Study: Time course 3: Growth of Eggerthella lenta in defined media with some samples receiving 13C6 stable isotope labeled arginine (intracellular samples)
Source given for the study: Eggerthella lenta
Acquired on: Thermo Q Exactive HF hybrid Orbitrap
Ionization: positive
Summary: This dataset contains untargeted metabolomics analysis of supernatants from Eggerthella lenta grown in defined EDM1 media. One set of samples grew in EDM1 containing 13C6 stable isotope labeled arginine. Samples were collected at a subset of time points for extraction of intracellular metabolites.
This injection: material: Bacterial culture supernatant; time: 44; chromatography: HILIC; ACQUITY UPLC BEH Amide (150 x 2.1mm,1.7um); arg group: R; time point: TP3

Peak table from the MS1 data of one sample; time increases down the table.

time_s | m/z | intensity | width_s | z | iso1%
290 | 141.929 | 8.9e4 | 12 | - | -
290 | 183.001 | 6.6e4 | 10 | - | -
291 | 268.104 | 5.9e5 | 5 | 1 | 9
291 | 214.031 | 3.2e5 | 12 | - | -
291 | 329.919 | 2.4e5 | 37 | - | -
291 | 218.212 | 2.2e5 | 19 | - | -
291 | 215.105 | 1.1e5 | 3 | - | -
291 | 182.973 | 1.0e5 | 27 | - | -
291 | 200.074 | 7.4e4 | 15 | - | -
291 | 223.054 | 6.0e4 | 19 | - | -
291 | 260.151 | 5.4e4 | 6 | - | -
291 | 313.929 | 5.3e4 | 27 | - | -
291 | 60.081 | 4.3e4 | 7 | - | -
291 | 437.797 | 4.2e4 | 8 | - | -
292 | 196.156 | 1.1e5 | 10 | - | -
292 | 214.122 | 9.8e4 | 10 | - | -
292 | 231.130 | 6.8e4 | 5 | - | -
292 | 198.174 | 6.7e4 | 10 | - | -
292 | 144.989 | 6.1e4 | 7 | - | -
293 | 214.119 | 1.2e5 | 9 | - | -
293 | 214.037 | 1.0e5 | 2 | - | -
293 | 184.540 | 7.7e4 | 4 | - | -
293 | 361.140 | 4.8e4 | 2 | - | -
293 | 165.114 | 5.6e4 | 47 | - | -
294 | 196.152 | 8.8e4 | 10 | - | -
294 | 348.238 | 8.5e4 | 3 | - | -
294 | 60.058 | 7.9e4 | 6 | - | -
294 | 214.204 | 4.6e4 | 30 | - | -
294 | 144.081 | 1.3e5 | 4 | - | -
295 | 343.212 | 4.4e4 | 5 | - | -
295 | 320.884 | 4.3e4 | 9 | - | -
295 | 114.935 | 3.9e4 | 39 | - | -
296 | 125.107 | 5.2e5 | 42 | - | -
296 | 99.092 | 4.8e5 | 5 | - | -
296 | 131.118 | 2.5e5 | 18 | - | -
296 | 141.953 | 2.0e5 | 2 | - | -
296 | 163.991 | 1.2e5 | 41 | - | -
296 | 196.119 | 7.1e4 | 38 | - | -
296 | 94.065 | 5.7e4 | 12 | - | -
296 | 631.993 | 5.2e4 | 3 | - | -
296 | 317.280 | 4.6e4 | 6 | - | -
296 | 117.139 | 4.3e4 | 17 | - | -
296 | 300.202 | 4.0e4 | 17 | - | -
296 | 102.091 | 4.2e5 | 5 | 1 | 8
296 | 84.081 | 1.7e5 | 42 | - | -
296 | 214.064 | 1.4e5 | 5 | - | -
296 | 97.076 | 7.2e4 | 15 | - | -
296 | 214.135 | 5.0e4 | 12 | - | -
296 | 206.067 | 4.8e4 | 20 | - | -
296 | 176.144 | 4.5e4 | 17 | - | -
296 | 141.973 | 4.2e4 | 6 | - | -
297 | 183.985 | 1.5e5 | 12 | - | -
297 | 464.723 | 9.3e4 | 45 | - | -
297 | 98.060 | 6.4e4 | 8 | - | -
297 | 583.879 | 4.0e4 | 8 | - | -
297 | 99.014 | 1.4e5 | 11 | - | -
297 | 313.195 | 1.1e5 | 3 | - | -
297 | 103.131 | 5.1e4 | 27 | - | -
297 | 182.118 | 4.2e4 | 3 | - | -
298 | 100.131 | 1.1e5 | 4 | - | -
298 | 100.105 | 8.8e4 | 4 | - | -
298 | 270.150 | 5.5e4 | 3 | - | -
298 | 100.108 | 2.9e5 | 4 | - | -
298 | 100.117 | 1.8e5 | 5 | - | -
299 | 100.116 | 2.5e5 | 6 | - | -
299 | 583.377 | 7.4e4 | 6 | - | -
299 | 540.331 | 6.5e4 | 9 | - | -
299 | 60.057 | 6.4e4 | 4 | - | -
299 | 100.095 | 5.8e4 | 5 | - | -
299 | 128.082 | 5.1e4 | 27 | - | -
299 | 269.223 | 4.9e4 | 4 | - | -
299 | 201.976 | 4.7e4 | 10 | - | -
299 | 404.816 | 4.6e4 | 39 | - | -
300 | 89.507 | 3.4e5 | 29 | - | -
300 | 154.990 | 2.3e5 | 56 | - | -
300 | 115.123 | 1.4e5 | 43 | - | -
300 | 121.076 | 1.3e5 | 2 | - | -
300 | 215.105 | 9.4e4 | 2 | - | -
300 | 197.168 | 9.2e4 | 13 | - | -
300 | 684.622 | 7.5e4 | 6 | - | -
300 | 183.031 | 6.5e4 | 7 | - | -
300 | 562.344 | 5.9e4 | 13 | - | -
300 | 133.927 | 5.2e4 | 11 | - | -
300 | 102.128 | 5.7e5 | 32 | - | -
300 | 196.180 | 2.3e5 | 47 | - | -
300 | 181.139 | 1.2e5 | 37 | - | -
300 | 196.221 | 7.2e4 | 6 | - | -
300 | 196.122 | 5.8e4 | 4 | - | -
300 | 182.942 | 4.1e4 | 3 | - | -
300 | 97.932 | 4.0e4 | 9 | - | -
300 | 135.121 | 4.0e4 | 4 | - | -
301 | 77.039 | 6.6e5 | 20 | - | -
301 | 214.146 | 3.3e5 | 14 | - | -
301 | 303.174 | 1.6e5 | 10 | - | -
301 | 146.081 | 1.4e5 | 4 | - | -
301 | 343.296 | 1.2e5 | 3 | - | -
301 | 198.196 | 8.9e4 | 10 | - | -
301 | 389.254 | 8.7e4 | 7 | - | -
301 | 146.027 | 8.5e4 | 42 | - | -
301 | 196.219 | 8.1e4 | 14 | - | -
301 | 658.207 | 7.8e4 | 7 | - | -
301 | 355.877 | 6.1e4 | 35 | - | -
301 | 254.223 | 6.0e4 | 86 | - | -
301 | 276.897 | 5.6e4 | 30 | - | -
301 | 213.974 | 4.8e4 | 5 | - | -
301 | 434.822 | 4.3e4 | 29 | - | -
301 | 667.012 | 4.2e4 | 5 | - | -
301 | 300.202 | 4.1e4 | 6 | - | -
301 | 258.886 | 4.1e4 | 4 | - | -
301 | 195.994 | 3.9e4 | 11 | - | -
302 | 214.050 | 4.9e4 | 8 | - | -
302 | 61.011 | 1.3e5 | 4 | - | -
302 | 219.048 | 6.6e4 | 47 | - | -
302 | 90.041 | 5.9e4 | 2 | - | -
303 | 60.081 | 1.4e5 | 6 | - | -
303 | 182.998 | 6.8e4 | 11 | - | -
303 | 126.111 | 4.6e4 | 9 | - | -
303 | 156.138 | 4.2e4 | 34 | - | -
303 | 226.012 | 4.0e4 | 3 | - | -
303 | 141.952 | 1.9e5 | 27 | - | -
303 | 218.175 | 7.9e4 | 4 | - | -
303 | 198.174 | 6.1e4 | 3 | - | -
303 | 226.144 | 4.9e4 | 3 | - | -
304 | 338.052 | 4.4e4 | 2 | - | -
305 | 99.013 | 1.3e5 | 4 | - | -
305 | 87.004 | 1.3e5 | 18 | - | -
305 | 98.071 | 8.2e4 | 8 | - | -
305 | 130.098 | 4.2e5 | 4 | - | -
305 | 196.178 | 2.1e5 | 20 | - | -
306 | 92.037 | 5.4e5 | 29 | - | -
306 | 99.014 | 1.7e5 | 14 | - | -
306 | 97.514 | 1.5e5 | 37 | - | -
306 | 60.058 | 1.1e5 | 13 | - | -
306 | 109.022 | 6.3e4 | 41 | - | -
307 | 182.976 | 1.6e5 | 25 | - | -
307 | 632.227 | 5.0e4 | 5 | - | -
307 | 99.948 | 4.4e4 | 5 | - | -
307 | 227.220 | 4.2e4 | 5 | - | -
307 | 193.930 | 4.0e4 | 3 | - | -
308 | 215.105 | 9.1e4 | 7 | - | -
308 | 78.042 | 5.6e4 | 10 | - | -
308 | 147.115 | 4.6e4 | 4 | - | -
308 | 437.797 | 4.5e4 | 13 | - | -
308 | 95.973 | 3.4e5 | 19 | - | -
308 | 213.209 | 8.9e4 | 4 | - | -
308 | 98.014 | 8.4e4 | 32 | - | -
308 | 182.940 | 5.1e4 | 21 | - | -
308 | 650.897 | 4.6e4 | 8 | - | -
308 | 144.989 | 4.3e4 | 2 | - | -
308 | 582.658 | 4.2e4 | 5 | - | -
308 | 304.176 | 4.1e4 | 5 | - | -
309 | 85.076 | 2.1e5 | 2 | - | -
309 | 131.930 | 1.5e5 | 78 | - | -
309 | 77.999 | 8.3e4 | 32 | - | -
309 | 200.074 | 5.1e4 | 12 | - | -
309 | 617.551 | 4.2e4 | 3 | - | -
309 | 214.070 | 3.5e5 | 5 | - | -
309 | 196.152 | 8.0e4 | 29 | - | -
309 | 610.213 | 4.6e4 | 7 | 3 | 100
309 | 651.680 | 4.6e4 | 4 | - | -
309 | 182.969 | 4.5e4 | 17 | - | -
309 | 194.159 | 4.2e4 | 8 | - | -
310 | 214.112 | 2.3e5 | 7 | - | -
310 | 110.522 | 7.5e4 | 32 | - | -
310 | 208.170 | 5.0e4 | 21 | - | -
310 | 628.383 | 9.4e4 | 4 | - | -
310 | 197.168 | 9.2e4 | 17 | - | -
311 | 672.409 | 5.1e4 | 13 | - | -
311 | 214.059 | 1.1e5 | 13 | - | -
311 | 86.073 | 6.5e4 | 3 | - | -
311 | 639.898 | 4.6e4 | 4 | - | -
311 | 610.381 | 4.4e4 | 2 | - | -
311 | 127.087 | 4.3e4 | 7 | - | -
311 | 320.884 | 4.1e4 | 14 | - | -
312 | 73.065 | 3.3e5 | 43 | - | -
312 | 120.104 | 1.9e5 | 61 | - | -
312 | 125.090 | 8.1e4 | 35 | - | -
312 | 231.130 | 6.5e4 | 4 | - | -
312 | 214.048 | 6.0e4 | 12 | - | -
312 | 68.050 | 5.6e4 | 3 | - | -
312 | 107.517 | 4.6e4 | 5 | - | -
312 | 438.379 | 4.1e4 | 5 | - | -
312 | 154.967 | 3.9e4 | 33 | - | -
312 | 214.109 | 3.4e5 | 10 | - | -
312 | 141.965 | 1.7e5 | 23 | - | -
312 | 214.040 | 7.3e4 | 6 | - | -
312 | 233.122 | 6.7e4 | 44 | - | -
313 | 214.034 | 3.1e5 | 7 | - | -
313 | 214.067 | 2.0e5 | 6 | - | -
313 | 99.092 | 1.7e5 | 5 | - | -
313 | 197.002 | 5.3e4 | 21 | - | -
313 | 124.076 | 4.7e4 | 5 | - | -
313 | 122.964 | 4.7e4 | 14 | - | -
313 | 140.967 | 4.7e4 | 6 | - | -
313 | 100.510 | 4.0e4 | 5 | - | -
314 | 213.197 | 5.7e4 | 6 | - | -
314 | 650.396 | 5.3e4 | 8 | - | -
314 | 210.185 | 4.5e4 | 11 | - | -
315 | 215.104 | 1.1e5 | 11 | - | -
315 | 214.125 | 6.1e4 | 6 | - | -
315 | 198.177 | 2.9e5 | 14 | - | -
315 | 130.050 | 9.1e4 | 43 | - | -
315 | 214.136 | 5.8e4 | 8 | - | -
315 | 223.054 | 5.1e4 | 84 | - | -
315 | 132.066 | 4.6e4 | 11 | - | -
316 | 118.123 | 8.3e4 | 16 | - | -
316 | 101.096 | 6.4e4 | 32 | - | -
316 | 276.127 | 5.8e4 | 8 | - | -
316 | 209.092 | 5.5e4 | 46 | - | -
316 | 246.243 | 4.8e4 | 17 | - | -
316 | 94.065 | 4.5e4 | 29 | - | -
316 | 151.087 | 4.3e4 | 17 | - | -
317 | 320.207 | 3.4e5 | 3 | 1 | 15
317 | 214.144 | 2.3e5 | 2 | - | -
317 | 196.156 | 9.3e4 | 4 | - | -
317 | 198.196 | 8.1e4 | 12 | - | -
317 | 84.045 | 5.7e4 | 8 | - | -
317 | 196.187 | 4.9e4 | 4 | - | -
317 | 694.422 | 4.2e4 | 8 | - | -
317 | 239.149 | 5.1e4 | 7 | - | -
317 | 190.144 | 4.1e4 | 3 | - | -
318 | 129.066 | 4.3e4 | 29 | - | -
318 | 77.039 | 6.8e5 | 7 | - | -
318 | 214.977 | 8.2e4 | 3 | - | -
318 | 141.990 | 6.3e4 | 15 | - | -
318 | 155.118 | 5.6e4 | 18 | - | -
318 | 183.031 | 5.2e4 | 17 | - | -
318 | 562.344 | 5.2e4 | 16 | - | -
318 | 431.824 | 4.6e4 | 17 | - | -
318 | 195.994 | 4.5e4 | 33 | - | -
319 | 214.148 | 3.3e5 | 14 | 1 | 12
319 | 117.074 | 6.8e4 | 15 | - | -
319 | 606.370 | 5.9e4 | 28 | - | -
319 | 437.796 | 5.4e4 | 11 | - | -
319 | 260.151 | 4.5e4 | 5 | - | -
319 | 213.975 | 4.4e4 | 3 | - | -
319 | 117.110 | 4.0e4 | 17 | - | -
319 | 214.151 | 1.1e5 | 5 | - | -
320 | 99.014 | 1.3e5 | 5 | - | -
320 | 143.118 | 6.2e4 | 13 | - | -
320 | 196.118 | 5.9e4 | 13 | - | -
320 | 87.044 | 4.7e4 | 27 | - | -
320 | 106.050 | 4.6e4 | 5 | - | -
320 | 230.248 | 4.3e4 | 6 | - | -
321 | 159.113 | 3.4e5 | 58 | - | -
321 | 214.064 | 1.4e5 | 7 | - | -
321 | 343.212 | 4.6e4 | 30 | - | -
321 | 198.160 | 7.7e4 | 11 | - | -
321 | 135.102 | 4.4e4 | 26 | - | -
322 | 137.000 | 9.4e4 | 14 | - | -
322 | 96.961 | 7.9e4 | 19 | - | -
323 | 302.196 | 1.8e5 | 5 | - | -
323 | 142.004 | 1.7e5 | 7 | - | -
323 | 158.024 | 1.1e5 | 7 | - | -
323 | 119.086 | 9.1e4 | 69 | - | -
323 | 289.158 | 4.8e4 | 11 | - | -
323 | 72.081 | 5.7e5 | 4 | - | -
323 | 214.060 | 8.6e4 | 6 | - | -
323 | 76.039 | 8.6e4 | 2 | - | -
323 | 214.126 | 6.9e4 | 10 | - | -
323 | 214.049 | 4.7e4 | 8 | - | -
324 | 258.170 | 2.7e5 | 4 | - | -
324 | 141.966 | 9.2e4 | 5 | - | -
324 | 233.122 | 6.1e4 | 11 | - | -
325 | 77.039 | 6.2e5 | 6 | - | -
325 | 196.161 | 1.7e5 | 5 | - | -
326 | 214.144 | 2.5e5 | 6 | - | -
326 | 293.191 | 1.6e5 | 4 | 2 | 31
326 | 213.207 | 8.8e4 | 12 | - | -
326 | 196.218 | 5.5e4 | 5 | - | -
326 | 672.409 | 4.4e4 | 7 | - | -
326 | 197.168 | 8.6e4 | 8 | - | -
327 | 226.090 | 7.2e4 | 5 | - | -
328 | 214.119 | 1.6e5 | 4 | - | -
328 | 198.177 | 2.5e5 | 5 | - | -
328 | 182.977 | 8.5e4 | 10 | - | -
328 | 371.316 | 5.4e4 | 26 | - | -
329 | 107.049 | 5.3e4 | 4 | - | -
329 | 118.069 | 4.1e4 | 6 | - | -
330 | 76.076 | 2.2e5 | 5 | - | -
330 | 120.066 | 2.2e5 | 20 | - | -
330 | 85.076 | 1.6e5 | 6 | - | -
330 | 150.058 | 1.4e5 | 33 | - | -
330 | 215.104 | 9.4e4 | 8 | - | -
330 | 198.196 | 7.6e4 | 10 | - | -
330 | 228.105 | 1.8e5 | 6 | - | -
330 | 106.050 | 4.2e4 | 7 | - | -
331 | 214.067 | 2.1e5 | 9 | - | -
331 | 233.122 | 7.2e4 | 34 | - | -
331 | 392.247 | 7.2e4 | 32 | - | -
331 | 196.120 | 6.6e4 | 24 | - | -
331 | 146.097 | 4.1e4 | 4 | - | -
331 | 214.029 | 2.3e5 | 3 | - | -
331 | 121.065 | 1.4e5 | 4 | - | -
331 | 110.060 | 1.3e5 | 6 | - | -
331 | 293.191 | 1.2e5 | 5 | 2 | 41
331 | 214.060 | 8.9e4 | 7 | - | -
331 | 214.045 | 5.1e4 | 11 | - | -
331 | 74.094 | 4.9e4 | 9 | - | -
332 | 214.032 | 3.2e5 | 20 | - | -
332 | 198.177 | 2.7e5 | 3 | - | -
332 | 182.165 | 6.3e4 | 31 | - | -
333 | 306.191 | 1.5e5 | 3 | - | -
333 | 584.357 | 6.9e4 | 12 | 2 | 40
333 | 585.375 | 4.7e4 | 2 | - | -
333 | 184.181 | 4.1e4 | 19 | - | -
333 | 208.181 | 4.1e4 | 7 | - | -
333 | 378.324 | 5.6e4 | 6 | - | -
333 | 184.540 | 4.5e4 | 16 | - | -
333 | 140.967 | 4.2e4 | 15 | - | -
333 | 224.988 | 4.1e4 | 5 | - | -
333 | 184.145 | 4.1e4 | 13 | - | -
334 | 60.064 | 3.4e5 | 55 | - | -
334 | 119.069 | 3.3e5 | 5 | - | -
334 | 215.105 | 1.1e5 | 6 | - | -
334 | 197.168 | 9.9e4 | 11 | - | -
334 | 198.196 | 8.0e4 | 8 | - | -
334 | 562.344 | 6.7e4 | 4 | - | -
334 | 214.050 | 5.1e4 | 13 | - | -
334 | 90.091 | 4.9e5 | 3 | 1 | 7
334 | 214.972 | 1.4e5 | 5 | - | -
334 | 196.152 | 6.9e4 | 9 | - | -
334 | 213.976 | 4.9e4 | 13 | - | -
334 | 214.313 | 4.1e4 | 6 | - | -
335 | 214.057 | 8.7e4 | 19 | - | -
335 | 214.131 | 6.5e4 | 12 | - | -
336 | 74.099 | 7.5e4 | 7 | - | -
336 | 146.118 | 3.6e5 | 4 | 1 | 14
336 | 196.179 | 1.9e5 | 17 | - | -
337 | 74.071 | 2.2e5 | 3 | - | -
337 | 214.123 | 1.0e5 | 6 | - | -
337 | 200.074 | 3.9e4 | 8 | - | -
337 | 97.076 | 5.1e4 | 20 | - | -
338 | 148.043 | 1.2e5 | 24 | - | -
338 | 214.053 | 7.3e4 | 8 | - | -
338 | 214.039 | 5.0e4 | 5 | - | -
338 | 198.177 | 2.3e5 | 10 | - | -
339 | 60.045 | 6.5e5 | 7 | - | -
339 | 197.168 | 8.3e4 | 7 | - | -
339 | 217.098 | 7.7e4 | 141 | - | -
340 | 196.122 | 4.1e4 | 5 | - | -
340 | 131.095 | 2.6e5 | 4 | - | -
340 | 256.100 | 1.4e5 | 5 | - | -
340 | 127.123 | 5.0e4 | 6 | - | -
341 | 118.067 | 6.2e4 | 16 | - | -
341 | 139.999 | 4.4e4 | 11 | - | -
341 | 584.859 | 4.3e4 | 7 | - | -
341 | 95.049 | 1.8e5 | 26 | - | -
341 | 215.104 | 1.1e5 | 4 | - | -
341 | 198.195 | 7.5e4 | 4 | - | -
341 | 196.152 | 7.3e4 | 12 | - | -
341 | 214.211 | 6.3e4 | 21 | - | -
341 | 148.108 | 6.2e4 | 6 | - | -
341 | 196.218 | 6.0e4 | 9 | - | -
341 | 159.027 | 5.0e4 | 53 | - | -
341 | 181.993 | 4.9e4 | 15 | - | -
341 | 179.064 | 4.2e4 | 20 | - | -
341 | 197.129 | 4.0e4 | 7 | - | -
342 | 60.045 | 5.6e5 | 2 | - | -
342 | 104.107 | 3.9e5 | 4 | - | -
342 | 214.147 | 3.2e5 | 16 | 1 | 12
342 | 61.040 | 2.5e5 | 4 | - | -
342 | 196.159 | 2.2e5 | 77 | - | -
342 | 73.076 | 1.8e5 | 117 | - | -
342 | 434.780 | 9.8e4 | 5 | 2 | 50
342 | 141.952 | 9.3e4 | 7 | - | -
342 | 77.037 | 8.9e4 | 7 | - | -
342 | 182.976 | 8.0e4 | 6 | - | -
342 | 196.221 | 7.3e4 | 17 | - | -
343 | 214.109 | 3.3e5 | 8 | - | -
343 | 214.036 | 1.7e5 | 5 | - | -
343 | 77.039 | 6.9e5 | 7 | - | -
343 | 214.116 | 1.6e5 | 5 | - | -
343 | 129.102 | 9.6e4 | 36 | - | -
343 | 584.357 | 6.0e4 | 8 | - | -
343 | 231.103 | 5.8e4 | 6 | - | -
343 | 135.121 | 5.2e4 | 3 | - | -
344 | 60.045 | 5.7e5 | 6 | - | -
344 | 196.162 | 2.5e5 | 7 | - | -
344 | 214.067 | 2.4e5 | 5 | - | -
344 | 105.954 | 1.3e5 | 37 | - | -
344 | 214.060 | 1.0e5 | 6 | - | -
344 | 196.156 | 9.6e4 | 10 | - | -
344 | 141.965 | 8.6e4 | 10 | - | -
344 | 178.035 | 4.2e4 | 62 | - | -
344 | 151.097 | 3.9e4 | 10 | - | -
344 | 214.030 | 2.7e5 | 13 | - | -
344 | 60.057 | 2.6e5 | 3 | - | -
344 | 196.181 | 2.0e5 | 37 | - | -
344 | 217.129 | 1.7e5 | 4 | - | -
344 | 200.074 | 8.6e4 | 9 | - | -
344 | 198.196 | 8.2e4 | 16 | - | -
344 | 182.995 | 7.2e4 | 23 | - | -
345 | 214.978 | 1.0e5 | 12 | - | -
345 | 213.208 | 9.3e4 | 9 | - | -
345 | 145.109 | 4.7e4 | 3 | - | -
346 | 241.204 | 5.3e5 | 4 | 2 | 31
346 | 61.040 | 2.0e5 | 2 | - | -
346 | 214.055 | 7.1e4 | 7 | - | -
346 | 182.977 | 5.6e4 | 5 | - | -
